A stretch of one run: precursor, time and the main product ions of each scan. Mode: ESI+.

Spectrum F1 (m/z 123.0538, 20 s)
m/z  norm. int. %
80.0496  100
123.0534  80
78.0338  36
96.0437  20
111.0309  12
81.0523  4
106.0276  4
105.0431  3
79.0359  3

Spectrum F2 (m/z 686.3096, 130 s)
m/z  norm. int. %
398.2359  100
686.3071  56
244.1623  36
301.1830  22
399.2382  14
155.0803  8
127.0872  6
380.2249  5
622.0199  5
270.1410  5
302.1938  4
289.0839  4
513.2620  4
245.1687  3
147.1157  3

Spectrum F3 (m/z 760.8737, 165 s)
m/z  norm. int. %
342.1247  100
413.1623  57
240.1307  38
360.1335  28
169.0959  28
444.2396  26
241.0797  24
612.3307  23
431.1758  20
545.7914  19
343.1290  17
213.0845  16
541.2889  16
546.2896  15
311.1699  15
408.2187  15
414.1659  15
259.0892  14

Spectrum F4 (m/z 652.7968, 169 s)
m/z  norm. int. %
129.1007  100
652.7961  60
226.1154  40
244.1271  26
544.1998  22
276.1523  20
415.1589  19
213.0848  18
258.1426  16
86.0960  14
344.1247  13
227.0619  11
130.0844  10
130.1037  10
147.1118  10
209.0901  10
516.2054  9
389.2352  9

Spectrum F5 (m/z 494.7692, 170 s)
m/z  norm. int. %
173.1267  100
485.2777  17
201.1209  17
304.1468  14
198.0849  13
216.0956  11
174.1303  10
253.1606  10
136.0735  9
86.0975  8
129.1023  6
185.0912  6
115.0844  6
443.2189  5
486.2835  5
258.1400  5
199.1044  5
157.0952  5

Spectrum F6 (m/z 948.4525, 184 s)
m/z  norm. int. %
316.1091  100
387.1477  62
227.0639  32
245.0745  30
288.1190  30
317.1099  21
258.1036  15
301.1472  14
948.4515  14
486.2090  12
388.1555  10
369.1362  8
289.1115  8
187.0736  8
217.0782  7
814.3683  6
298.0981  6
133.0558  6

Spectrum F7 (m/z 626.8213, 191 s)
m/z  norm. int. %
624.0236  100
237.1196  79
623.0258  33
265.1163  20
238.1265  16
136.0740  15
352.1451  12
542.0014  12
334.1381  11
173.1274  11
625.0283  10
304.1453  10
192.0991  8
541.0005  7
266.1173  7
129.1006  6
622.0158  5
460.2490  5

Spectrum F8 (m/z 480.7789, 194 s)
m/z  norm. int. %
120.0796  100
165.1000  33
186.0864  24
175.1170  22
387.2656  19
158.0898  14
299.1682  13
121.0827  13
276.1297  10
257.1578  9
86.0956  9
297.1152  8
185.1616  7
242.0781  7
274.1838  7
185.1265  6
226.0786  5
259.1041  5

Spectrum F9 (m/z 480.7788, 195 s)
m/z  norm. int. %
120.0794  100
165.1001  32
186.0874  21
175.1165  20
158.0898  18
387.2673  17
86.0961  13
257.1579  11
274.1828  11
299.1660  10
121.0811  8
398.2407  6
226.0789  6
243.1034  6
276.1316  6
259.1034  6
252.0974  6
365.1759  6

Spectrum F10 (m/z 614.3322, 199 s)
m/z  norm. int. %
614.3362  100
237.1191  63
136.0733  22
110.0698  22
120.0794  21
265.1133  15
235.1155  14
147.1103  10
129.1024  9
207.1203  9
400.1574  8
166.0581  8
540.7317  8
86.0957  7
285.1300  7
474.9032  6
283.1415  6
130.0842  6

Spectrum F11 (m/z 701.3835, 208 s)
m/z  norm. int. %
701.3815  100
120.0803  19
136.0774  17
159.0913  16
129.1007  12
86.0959  9
644.0076  9
110.0712  7
130.0605  6
226.1172  5

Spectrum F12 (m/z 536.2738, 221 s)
m/z  norm. int. %
251.1180  100
120.0793  77
446.2554  65
206.0979  55
248.1577  29
104.0521  26
252.1201  19
447.2582  18
349.2022  17
279.1108  17
282.1428  14
233.1611  13
171.1120  13
181.0950  13
199.1050  13
147.1114  12
207.1059  10
330.1728  10

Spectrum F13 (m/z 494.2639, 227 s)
m/z  norm. int. %
494.2642  100
491.2556  8
491.7603  7
251.0767  3
177.1052  3
492.2610  3
133.0792  2

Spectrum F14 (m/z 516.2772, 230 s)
m/z  norm. int. %
516.2768  100
513.2707  11
129.1023  10
120.0786  7
173.1232  5
145.0597  4
136.0750  4
513.7749  4
133.0808  3
152.0549  3

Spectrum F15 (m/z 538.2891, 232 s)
m/z  norm. int. %
538.2906  100
535.2789  9
535.7833  4
536.2822  4
144.0739  2
133.0849  2
177.1114  2
166.0891  2
196.0842  1
513.7758  1
89.0610  1
129.1007  1
303.1075  1

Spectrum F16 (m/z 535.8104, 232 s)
m/z  norm. int. %
133.0845  100
89.0598  62
120.0781  37
177.1094  33
166.0865  27

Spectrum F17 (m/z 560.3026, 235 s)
m/z  norm. int. %
560.3026  100
133.0834  8
129.1013  7
557.2972  6
557.7925  5
221.1329  2

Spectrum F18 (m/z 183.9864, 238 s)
m/z  norm. int. %
165.9753  100
122.0037  41
108.0015  40
166.9807  13
130.0369  9
138.9629  8
118.9397  8
109.0048  6
132.9980  5
167.9724  5
183.9845  5
123.0099  5

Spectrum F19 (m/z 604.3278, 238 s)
m/z  norm. int. %
604.3279  100
601.3198  5
601.8179  4
133.0830  3
602.3218  3
144.0764  3
177.1083  2
166.0888  2
89.0609  2
188.0999  1
129.0992  1
210.1122  1
262.1156  1
602.8226  1

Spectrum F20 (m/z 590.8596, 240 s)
m/z  norm. int. %
343.1608  100
344.1633  19
589.2989  14
129.0990  6
467.2304  4
464.2128  4
345.1703  4
136.0736  3
466.2236  3

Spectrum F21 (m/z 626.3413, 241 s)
m/z  norm. int. %
623.0239  100
624.0240  29
626.3402  19
541.0015  13
133.0842  7
622.0190  5
477.9810  3
559.0160  3
478.9853  3
456.9834  3
539.9969  3
177.1108  3
623.3279  2
124.0798  2
89.0583  2

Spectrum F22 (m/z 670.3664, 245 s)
m/z  norm. int. %
670.3662  100
133.0837  9
120.0805  6
129.1018  5
144.0725  5
667.3533  5
177.1113  4
89.0581  4
102.0620  3
166.0907  2
110.0722  2
136.0746  2
668.3579  2

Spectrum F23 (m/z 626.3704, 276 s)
m/z  norm. int. %
623.0233  100
624.0244  26
541.0006  11
133.0830  5
622.0215  5
559.0091  4
177.1093  3
89.0580  3
478.9844  3
144.0753  3
539.9988  3
542.0061  2
477.9819  2
102.0666  2
124.0801  2
476.9876  2
393.9692  2

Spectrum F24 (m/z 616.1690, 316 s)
m/z  norm. int. %
616.1686  100
557.1565  53
558.1640  24
539.9969  23
477.9799  12
558.0092  10
614.1722  8
413.9750  7
393.9637  6
475.9892  5
331.9483  4
89.0608  4
415.9694  4
351.9564  3
455.9826  3
289.9396  3
133.0844  3
457.9711  3

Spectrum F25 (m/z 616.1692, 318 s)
m/z  norm. int. %
616.1698  100
557.1573  39
539.9973  20
558.1594  18
614.1755  10
558.0109  9
413.9700  7
477.9781  6
455.9806  5
351.9569  4
475.9913  4
559.1567  4
393.9628  4
457.9742  3
373.9517  3
331.9465  3
133.0851  3
555.1683  3

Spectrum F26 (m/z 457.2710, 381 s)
m/z  norm. int. %
457.2701  100
154.9294  11
369.1583  7
190.9500  5
351.1483  5
136.9221  4
387.1710  4

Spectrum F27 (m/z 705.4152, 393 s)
m/z  norm. int. %
705.4111  100
247.2025  8
291.2313  5
144.0759  5
643.9963  4
133.0839  4
702.3954  4
702.9019  3
147.0789  3
495.2544  3
210.1107  3
407.2001  3
177.1082  2

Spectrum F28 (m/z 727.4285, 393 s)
m/z  norm. int. %
727.4247  100
247.2045  9
133.0839  8
177.1079  5
166.0865  5
291.2333  5
724.9337  5
451.2240  4
89.0585  4
121.0633  4
724.4207  4

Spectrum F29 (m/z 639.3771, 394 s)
m/z  norm. int. %
639.3746  100
133.0841  7
121.0648  6
451.2239  4
636.3630  4
636.8660  4
144.0779  4
89.0574  3
247.2036  3

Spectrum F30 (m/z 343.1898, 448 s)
m/z  norm. int. %
343.1899  100
211.0638  5
171.0286  4
165.0199  3
110.9731  3
123.0131  3
146.9946  3
223.0620  3
341.1767  2
193.0545  2
187.0239  2
219.0886  2
128.9817  2

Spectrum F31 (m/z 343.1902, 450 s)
m/z  norm. int. %
343.1900  100
337.2033  5
201.0418  4
211.0602  4
183.0305  4
110.9736  3
321.2180  3
171.0102  3
241.0675  3
123.0105  3
263.0846  3
167.0358  2
105.0018  2
153.0189  2

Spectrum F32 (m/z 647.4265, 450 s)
m/z  norm. int. %
343.1902  100
361.2005  30
344.1929  20
362.2065  8
645.4047  3
327.2125  3
345.1931  3

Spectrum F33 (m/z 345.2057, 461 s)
m/z  norm. int. %
345.2065  100
128.9839  8
265.1103  5

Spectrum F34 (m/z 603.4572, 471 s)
m/z  norm. int. %
339.2162  100
321.2068  33
357.2274  26
340.2188  26
358.2302  7
322.2089  5
341.2222  4

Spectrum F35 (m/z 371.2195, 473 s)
m/z  norm. int. %
371.2205  100

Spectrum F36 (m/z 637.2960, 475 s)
m/z  norm. int. %
581.2344  100
637.2966  43
393.0812  43
525.1746  34
582.2379  34
337.0187  27
526.1815  11
469.1118  7
394.0842  6
295.1064  4
583.2426  4
147.1052  3
338.0233  3
239.0431  3

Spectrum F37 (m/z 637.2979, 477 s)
m/z  norm. int. %
581.2338  100
393.0810  47
525.1716  41
337.0167  33
637.2971  33
582.2397  28
469.1136  13
147.1156  11
394.0840  8
526.1796  7
583.2439  6
338.0231  5
80.9472  5
189.1599  4
148.1219  4

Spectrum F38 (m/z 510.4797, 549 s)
m/z  norm. int. %
236.2338  100
264.2656  75
237.2382  21
254.2451  19
265.2669  17
224.2312  14
252.2669  14
282.2744  13
474.4625  4
283.2796  4
492.4706  3
256.2590  3

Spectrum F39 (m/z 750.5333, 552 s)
m/z  norm. int. %
387.2844  100
388.2883  33
364.2554  18
609.5131  11
279.2655  9
610.5231  7
704.4648  7
266.2823  7
389.2938  6
121.0985  6
747.5073  5
356.2876  5
280.2693  5
438.2918  4
361.2701  4
135.1143  4
119.0846  4
365.2639  4

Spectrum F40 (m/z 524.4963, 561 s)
m/z  norm. int. %
250.2490  100
522.5917  38
251.2521  23
268.2593  16
238.2498  13
264.2632  9
184.8866  5
190.8982  4
239.2498  3
256.2583  3
254.2443  3
476.4736  3
269.2661  3

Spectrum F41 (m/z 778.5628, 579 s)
m/z  norm. int. %
387.2848  100
184.0705  82
388.2845  35
392.2875  24
637.5450  19
307.2933  19
389.2980  16
775.5371  16
732.4882  15
638.5494  11
164.0081  9
93.0700  9
385.2682  8
597.4813  7
294.3069  7
731.4857  6
721.4764  6
733.4940  6

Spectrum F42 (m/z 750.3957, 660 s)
m/z  norm. int. %
709.3707  100
711.3694  56
710.3736  45
712.3730  20
713.3731  3

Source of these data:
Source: Homo sapiens
Instrument: impact
Run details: clinical group: inflammatory bowel disease; material: intestinal biopsy
Repository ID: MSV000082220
